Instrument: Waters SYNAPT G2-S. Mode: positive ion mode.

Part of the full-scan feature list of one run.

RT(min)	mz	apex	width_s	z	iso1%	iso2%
0.36	482.794	3.4e3	7	2	80	-
0.36	327.201	3.4e3	9	-	-	-
0.36	697.433	3.4e3	10	-	-	-
0.36	1040.629	3.4e3	7	-	-	-
0.36	732.446	3.2e3	8	-	-	-
0.36	504.808	3.2e3	9	2	82	-
0.36	598.489	3.2e3	9	-	-	-
0.36	854.581	3.2e3	7	-	-	-
0.36	192.940	3.2e3	11	-	-	-
0.36	661.410	3.1e3	10	-	-	-
0.36	156.890	3.0e3	7	-	-	-
0.36	658.508	3.0e3	7	-	-	-
0.36	568.345	2.9e3	7	-	-	-
0.36	740.462	2.9e3	10	1	72	-
0.36	100.957	2.9e3	10	-	-	-
0.36	369.383	2.7e3	6	-	-	-
0.36	784.489	2.5e3	13	-	-	-
0.36	533.716	2.5e3	9	-	-	-
0.36	491.373	2.5e3	9	-	-	-
0.36	131.930	2.4e3	10	-	-	-
0.36	432.280	2.4e3	11	-	-	-
0.36	717.006	2.2e3	12	-	-	-
0.38	219.113	6.2e4	7	1	14	-
0.38	453.166	3.3e4	7	1	27	14
0.38	358.980	3.0e4	8	1	18	62
0.38	288.289	2.5e4	8	1	21	-
0.38	315.168	2.4e4	7	1	21	-
0.38	237.123	2.4e4	8	1	17	-
0.38	269.099	2.1e4	10	1	22	-
0.38	259.105	2.1e4	7	1	16	-
0.38	244.263	2.0e4	7	1	17	-
0.38	321.315	2.0e4	9	1	24	-
0.38	437.193	1.9e4	8	1	29	17
0.38	571.427	1.8e4	10	2	66	-
0.38	430.388	1.8e4	8	1	29	-
0.38	681.492	1.8e4	10	2	68	-
0.38	415.211	1.5e4	8	1	32	-
0.38	372.243	1.3e4	7	1	28	-
0.38	402.357	1.3e4	8	1	31	-
0.38	360.323	1.3e4	9	1	25	-
0.38	331.141	1.2e4	6	-	-	-
0.38	848.513	1.2e4	8	1	58	-
0.38	316.321	1.2e4	8	1	26	-
0.38	892.540	1.2e4	8	1	56	-
0.38	804.488	1.2e4	8	1	61	-
0.38	106.029	1.2e4	8	-	-	-
0.38	760.461	1.1e4	8	1	52	-
0.38	415.042	1.1e4	8	1	26	66
0.38	527.400	1.0e4	12	2	61	-
0.38	744.450	9.8e3	8	1	38	-
0.38	105.070	9.6e3	8	-	-	-
0.38	936.566	9.5e3	8	1	63	-
0.38	310.310	9.3e3	8	-	-	-
0.38	788.476	9.2e3	8	1	55	-
0.38	716.435	9.2e3	8	1	54	-
0.38	832.502	9.2e3	8	1	52	-
0.38	214.917	8.9e3	7	-	-	-
0.38	124.039	8.9e3	8	-	-	-
0.38	584.927	8.4e3	8	2	63	-
0.38	381.297	8.3e3	8	-	-	-
0.38	562.914	8.2e3	9	2	71	-
0.38	84.960	8.0e3	8	-	-	-
0.38	722.504	8.0e3	8	1	43	-
0.38	518.889	7.9e3	10	2	66	-
0.38	272.295	7.9e3	8	-	-	-
0.38	700.423	7.8e3	7	-	-	-
0.38	816.639	7.7e3	8	1	51	-
0.38	324.243	7.5e3	7	-	-	-
0.38	119.086	7.4e3	8	-	-	-
0.38	860.665	7.4e3	8	1	57	-
0.38	540.901	7.4e3	10	2	70	-
0.38	678.477	7.4e3	8	1	39	-
0.38	656.398	7.4e3	8	-	-	-
0.38	496.875	7.3e3	10	2	69	-
0.38	606.940	7.2e3	9	2	78	-
0.38	980.592	7.1e3	8	1	65	-
0.38	634.451	6.9e3	8	1	48	-
0.38	747.532	6.8e3	10	2	73	-
0.38	295.194	6.8e3	7	-	-	-
0.38	672.409	6.7e3	8	1	49	-
0.38	772.613	6.4e3	9	1	50	-
0.38	920.555	6.4e3	9	1	52	-
0.38	908.551	6.4e3	8	1	57	-
0.38	661.957	6.3e3	9	2	86	-
0.38	590.425	6.2e3	9	1	46	-
0.38	612.372	6.1e3	8	-	-	-
0.38	728.587	6.1e3	8	1	47	-
0.38	904.691	6.1e3	9	1	57	-
0.38	595.372	6.0e3	10	2	59	-
0.38	864.523	5.9e3	8	1	68	-
0.38	133.086	5.8e3	9	-	-	-
0.38	546.399	5.7e3	8	-	-	-
0.38	650.967	5.7e3	8	2	79	-
0.38	952.576	5.6e3	8	1	63	-
0.38	579.358	5.6e3	9	2	46	-
0.38	653.406	5.6e3	10	2	56	-
0.38	744.582	5.6e3	8	1	41	-
0.38	603.913	5.4e3	7	-	-	-
0.38	669.951	5.4e3	7	2	68	-
0.38	551.892	5.4e3	8	2	61	-
0.38	474.862	5.4e3	9	2	67	-
0.38	516.243	5.3e3	8	-	-	-
0.38	422.293	5.3e3	7	-	-	-
0.38	261.131	5.3e3	8	-	-	-
0.38	581.899	5.2e3	9	2	77	-
0.38	628.498	5.2e3	8	-	-	-
0.38	647.938	5.2e3	8	2	97	-
0.38	513.319	4.9e3	10	2	66	-
0.38	672.524	4.8e3	8	-	-	-
0.38	548.899	4.7e3	10	-	-	-
0.38	1024.618	4.7e3	8	1	64	-
0.38	876.659	4.7e3	8	1	44	-
0.38	964.582	4.6e3	8	1	52	-
0.38	559.886	4.6e3	5	-	-	-
0.38	716.550	4.6e3	7	-	-	-
0.38	584.472	4.6e3	8	-	-	-
0.38	428.373	4.6e3	9	-	-	-
0.38	311.167	4.5e3	7	-	-	-
0.38	305.156	4.5e3	8	-	-	-
0.38	948.717	4.5e3	10	1	72	-
0.38	628.384	4.5e3	8	-	-	-
0.38	617.383	4.5e3	9	2	79	-
0.38	504.873	4.5e3	10	-	-	-
0.38	353.266	4.4e3	7	-	-	-
0.38	570.912	4.4e3	9	-	-	-
0.38	526.886	4.4e3	9	-	-	-
0.38	992.743	4.4e3	8	1	61	-
0.38	652.411	4.4e3	11	-	-	-
0.38	656.529	4.3e3	7	-	-	-
0.38	1036.769	4.3e3	9	-	-	-
0.38	368.424	4.3e3	8	-	-	-
0.38	513.386	4.3e3	10	2	64	-
0.38	839.286	4.2e3	8	-	-	-
0.38	996.602	4.2e3	8	1	70	-
0.38	776.472	4.2e3	8	-	-	-
0.38	217.105	4.2e3	8	-	-	-
0.38	164.128	4.1e3	7	-	-	-
0.38	358.227	4.1e3	6	-	-	-
0.38	684.419	4.0e3	8	-	-	-
0.38	540.446	4.0e3	8	-	-	-
0.38	438.267	3.9e3	5	-	-	-
0.38	728.443	3.9e3	8	-	-	-
0.38	810.555	3.9e3	8	-	-	-
0.38	505.182	3.9e3	7	-	-	-
0.38	640.534	3.8e3	8	-	-	-
0.38	515.861	3.7e3	5	-	-	-
0.38	686.540	3.7e3	9	-	-	-
0.38	221.138	3.6e3	11	-	-	-
0.38	339.198	3.6e3	6	-	-	-
0.38	614.483	3.6e3	8	-	-	-
0.38	440.211	3.6e3	6	-	-	-
0.38	1080.796	3.6e3	8	-	-	-
0.38	769.545	3.5e3	9	2	91	-
0.38	394.113	3.5e3	9	-	-	-
0.38	395.206	3.5e3	9	-	-	-
0.38	642.514	3.5e3	9	-	-	-
0.38	352.193	3.5e3	6	-	-	-
0.38	675.418	3.4e3	10	-	-	-
0.38	691.962	3.4e3	9	2	95	-
0.38	823.312	3.4e3	13	-	-	-
0.38	612.504	3.4e3	8	-	-	-
0.38	362.973	3.4e3	4	-	-	-
0.38	760.577	3.3e3	8	-	-	-
0.38	570.457	3.3e3	7	-	-	-
0.38	1068.644	3.2e3	7	-	-	-
0.38	349.183	3.2e3	10	-	-	-
0.38	380.224	3.1e3	9	-	-	-
0.38	592.925	3.1e3	10	-	-	-
0.38	964.712	3.1e3	7	-	-	-
0.38	920.686	3.1e3	8	-	-	-
0.38	194.936	3.1e3	10	-	-	-
0.38	371.227	3.0e3	11	-	-	-
0.38	556.839	3.0e3	7	-	-	-
0.38	784.575	3.0e3	9	-	-	-
0.38	283.263	3.0e3	10	-	-	-
0.38	645.397	2.9e3	9	-	-	-
0.38	526.822	2.9e3	8	-	-	-
0.38	702.535	2.9e3	8	-	-	-
0.38	872.628	2.9e3	8	-	-	-
0.38	816.494	2.8e3	8	-	-	-
0.38	545.816	2.8e3	9	-	-	-
0.38	240.232	2.8e3	7	-	-	-
0.38	1008.607	2.7e3	8	-	-	-
0.38	740.549	2.7e3	10	-	-	-
0.38	285.094	2.7e3	12	-	-	-
0.38	304.305	2.6e3	5	-	-	-
0.38	774.594	2.6e3	9	-	-	-
0.38	548.835	2.6e3	7	2	91	-
0.38	526.430	2.6e3	9	-	-	-
0.38	804.602	2.5e3	7	-	-	-
0.38	243.151	2.5e3	11	-	-	-
0.38	441.319	2.5e3	11	-	-	-
0.38	529.331	2.4e3	10	-	-	-
0.38	554.461	2.4e3	7	-	-	-
0.38	613.340	2.4e3	9	-	-	-
0.38	584.356	2.3e3	6	-	-	-
0.38	282.279	2.2e3	11	-	-	-
0.38	469.293	2.2e3	6	-	-	-
0.40	338.341	2.1e5	9	1	23	4
0.40	341.305	2.5e4	9	1	29	-
0.40	701.409	1.7e4	13	1	48	18
0.40	313.273	1.6e4	9	1	20	-
0.40	188.648	8.8e3	7	-	-	-
0.40	422.144	7.5e3	15	-	-	-
0.40	595.919	6.9e3	8	2	62	-
0.40	617.932	6.9e3	9	2	84	-
0.40	639.945	6.8e3	8	2	69	-
0.40	608.388	6.7e3	13	-	-	-
0.40	323.225	6.2e3	7	-	-	-
0.40	309.279	6.0e3	13	-	-	-
0.40	303.304	6.0e3	8	-	-	-
0.40	625.925	5.9e3	8	2	59	-
0.40	573.906	5.7e3	9	2	71	-
0.40	683.970	5.2e3	8	2	84	-
0.40	299.294	5.1e3	6	-	-	-
0.40	271.263	5.0e3	6	-	-	-
0.40	449.155	4.8e3	9	-	-	-
0.40	705.984	4.6e3	9	2	92	-
0.40	591.358	4.2e3	9	-	-	-
0.40	547.331	4.2e3	9	-	-	-
0.40	537.873	4.0e3	5	-	-	-
0.40	529.879	3.7e3	7	2	85	-
0.40	489.209	3.7e3	11	-	-	-
0.40	635.383	3.5e3	10	-	-	-
0.40	694.993	3.4e3	10	2	94	-
0.40	772.467	3.3e3	10	-	-	-
0.40	523.803	3.2e3	4	-	-	-
0.40	679.410	3.1e3	9	-	-	-
0.40	668.617	3.0e3	12	-	-	-
0.40	713.976	2.9e3	4	-	-	-
0.40	727.996	2.9e3	6	-	-	-
0.40	366.373	2.9e3	6	-	-	-
0.40	265.164	2.8e3	9	-	-	-
0.40	336.326	2.8e3	8	-	-	-
0.40	507.866	2.7e3	5	-	-	-
0.40	723.434	2.6e3	9	-	-	-
0.40	791.557	2.6e3	11	-	-	-
0.40	268.264	2.6e3	6	-	-	-
0.40	567.829	2.6e3	9	-	-	-
0.40	529.371	2.5e3	9	-	-	-
0.40	477.303	2.5e3	11	-	-	-
0.40	407.132	2.4e3	10	-	-	-
0.41	408.128	8.1e3	13	1	33	-
0.41	463.171	5.3e3	12	-	-	-
0.41	351.130	4.7e3	10	-	-	-
0.41	250.178	4.3e3	9	-	-	-
0.41	640.586	2.5e3	11	-	-	-
0.43	663.453	3.5e4	12	1	51	10
0.43	392.156	1.6e4	10	1	28	-
0.43	406.172	1.5e4	12	1	24	-
0.43	685.434	1.2e4	12	1	52	-
0.43	607.390	7.2e3	12	-	-	-
0.43	420.187	6.4e3	16	-	-	-
0.43	365.145	5.7e3	14	-	-	-
0.43	378.140	5.5e3	10	-	-	-
0.43	357.147	3.7e3	10	-	-	-
0.43	551.326	3.2e3	9	-	-	-
0.43	647.460	2.3e3	13	-	-	-
0.43	447.198	2.2e3	9	-	-	-
0.45	537.394	4.7e3	21	1	43	-
0.45	436.160	3.5e3	15	-	-	-
0.45	371.163	3.5e3	13	-	-	-
0.47	385.178	2.5e3	15	-	-	-
0.47	379.161	2.5e3	14	-	-	-
0.47	424.181	1.8e3	7	-	-	-
0.47	519.143	1.3e3	16	-	-	-
0.48	465.171	2.0e3	9	-	-	-
0.48	431.222	1.2e3	10	-	-	-
0.48	461.214	1.1e3	10	-	-	-
0.52	209.190	8.1e2	26	-	-	-
0.54	425.133	1.3e3	10	-	-	-
0.55	433.132	1.1e3	9	-	-	-
0.55	554.372	1.0e3	14	-	-	-
0.55	223.206	7.4e2	10	-	-	-
0.55	818.357	5.5e2	14	-	-	-
0.57	479.186	9.5e2	5	-	-	-
0.57	293.208	6.6e2	4	-	-	-
0.60	165.077	6.0e2	6	-	-	-
0.60	283.175	5.6e2	9	-	-	-
0.62	549.486	7.8e2	16	-	-	-
0.62	803.650	5.7e2	15	-	-	-
0.64	240.884	7.6e2	7	-	-	-
0.64	776.835	7.5e2	17	-	-	-
0.64	299.105	5.7e2	8	-	-	-
0.64	121.101	4.8e2	13	-	-	-
0.67	457.291	5.5e2	9	-	-	-
0.67	231.066	5.5e2	14	-	-	-
0.67	89.940	5.1e2	11	-	-	-
0.67	475.236	5.0e2	9	-	-	-
0.67	181.107	4.5e2	9	-	-	-
0.69	282.904	5.4e2	15	-	-	-
0.72	455.336	7.1e2	16	-	-	-
0.72	332.330	6.2e2	13	-	-	-
0.72	213.019	4.8e2	5	-	-	-
0.72	401.342	4.5e2	7	-	-	-
0.72	275.162	3.9e2	14	-	-	-
0.74	365.134	6.6e2	8	-	-	-
0.74	173.931	5.8e2	12	-	-	-
0.74	161.132	3.9e2	10	-	-	-
0.76	169.089	6.1e2	6	-	-	-
0.76	453.206	5.4e2	13	-	-	-
0.78	251.237	7.3e2	22	-	-	-
0.78	845.700	6.9e2	9	-	-	-
0.78	217.121	5.5e2	11	-	-	-
0.78	224.910	4.8e2	9	-	-	-
0.79	251.162	8.8e2	23	-	-	-
0.79	184.885	7.7e2	17	-	-	-
0.79	149.133	4.5e2	7	-	-	-
0.85	367.334	5.0e2	12	-	-	-
0.86	273.166	5.2e2	13	-	-	-
